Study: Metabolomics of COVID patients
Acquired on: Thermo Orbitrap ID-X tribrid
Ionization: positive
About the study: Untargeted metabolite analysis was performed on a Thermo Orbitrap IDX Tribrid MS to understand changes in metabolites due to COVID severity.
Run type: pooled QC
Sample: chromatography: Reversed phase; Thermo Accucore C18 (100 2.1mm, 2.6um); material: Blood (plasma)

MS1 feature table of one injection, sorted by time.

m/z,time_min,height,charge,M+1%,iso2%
136.076,3.62,2.5e5,-,-,-
137.060,3.62,1.9e5,-,-,-
151.061,3.63,1.6e6,1,7,-
283.104,3.63,5.3e5,1,13,-
100.112,3.64,5.9e5,-,-,-
173.069,3.64,5.7e5,-,-,-
195.076,3.64,4.5e5,-,-,-
86.097,3.64,6.2e5,-,-,-
144.102,3.64,2.7e5,-,-,-
194.118,3.66,1.8e6,1,14,-
157.084,3.66,5.1e5,-,-,-
219.054,3.66,3.3e5,-,-,-
91.054,3.66,1.9e5,-,-,-
206.085,3.66,1.8e5,-,-,-
334.186,3.67,2.9e5,-,-,-
227.048,3.67,1.8e5,-,-,-
269.059,3.68,8.3e5,1,10,-
167.056,3.68,3.2e5,-,-,-
326.146,3.68,2.6e5,-,-,-
79.021,3.69,4.8e5,-,-,-
176.074,3.69,3.8e5,-,-,-
247.129,3.69,1.5e5,-,-,-
102.055,3.70,1.5e6,-,-,-
86.097,3.70,8.9e5,-,-,-
293.089,3.70,7.3e5,-,-,-
136.954,3.70,2.6e5,-,-,-
337.015,3.70,2.2e5,-,-,-
152.969,3.70,1.8e5,-,-,-
358.179,3.70,1.7e5,-,-,-
146.118,3.71,1.8e6,1,10,-
158.081,3.71,1.6e5,-,-,-
294.206,3.72,2.8e5,-,-,-
192.033,3.72,1.5e5,-,-,-
217.082,3.73,1.1e6,-,-,-
137.060,3.74,1.8e5,-,-,-
107.049,3.75,4.7e5,-,-,-
302.196,3.75,2.4e5,-,-,-
102.055,3.76,1.6e6,-,-,-
79.021,3.76,5.6e5,-,-,-
104.948,3.76,1.9e5,-,-,-
338.052,3.76,1.9e5,-,-,-
101.079,3.77,6.7e5,-,-,-
174.991,3.77,4.8e5,-,-,-
201.073,3.77,1.8e5,-,-,-
166.985,3.77,1.5e5,-,-,-
160.060,3.78,1.2e6,1,10,-
242.100,3.78,1.9e5,-,-,-
235.087,3.79,4.8e5,-,-,-
354.012,3.79,2.2e5,-,-,-
322.096,3.79,1.5e5,-,-,-
111.044,3.80,3.8e5,-,-,-
123.044,3.80,1.9e5,-,-,-
144.992,3.81,2.9e5,-,-,-
243.065,3.81,1.6e5,-,-,-
274.119,3.81,1.6e5,-,-,-
235.081,3.81,1.5e5,-,-,-
276.181,3.82,1.5e6,1,20,-
86.097,3.82,8.5e5,-,-,-
148.112,3.82,5.6e5,-,-,-
413.571,3.82,4.3e5,2,43,-
293.111,3.82,3.3e5,-,-,-
166.123,3.82,3.0e5,-,-,-
126.012,3.82,1.7e5,-,-,-
102.055,3.83,1.5e6,-,-,-
224.116,3.83,1.2e6,1,12,-
227.006,3.83,7.4e5,-,-,-
258.024,3.83,7.0e5,-,-,-
233.079,3.83,4.5e5,-,-,-
184.528,3.83,2.3e5,-,-,-
86.060,3.83,2.3e5,-,-,-
89.060,3.83,2.3e5,-,-,-
173.536,3.83,2.0e5,-,-,-
311.124,3.84,1.1e6,1,18,-
279.075,3.84,4.0e5,-,-,-
133.086,3.84,2.0e5,-,-,-
240.181,3.84,1.8e5,-,-,-
137.046,3.85,1.8e5,-,-,-
348.014,3.85,1.5e5,-,-,-
209.102,3.86,7.7e5,-,-,-
166.528,3.86,1.8e5,-,-,-
222.991,3.86,2.3e5,-,-,-
247.058,3.86,1.5e5,-,-,-
281.113,3.87,7.8e5,-,-,-
221.033,3.87,7.4e5,-,-,-
321.086,3.87,3.4e5,-,-,-
233.033,3.88,1.8e5,-,-,-
217.998,3.88,1.7e5,-,-,-
293.089,3.89,8.2e5,-,-,-
220.996,3.89,5.5e5,-,-,-
171.063,3.89,3.2e5,-,-,-
187.045,3.89,1.7e5,-,-,-
224.165,3.90,6.9e5,-,-,-
218.129,3.90,5.1e5,-,-,-
372.023,3.90,1.6e5,-,-,-
234.080,3.90,1.6e5,-,-,-
247.129,3.91,9.2e5,-,-,-
286.104,3.91,8.1e5,1,18,-
154.061,3.92,1.8e6,1,8,-
84.081,3.92,4.3e5,-,-,-
112.051,3.92,3.8e5,-,-,-
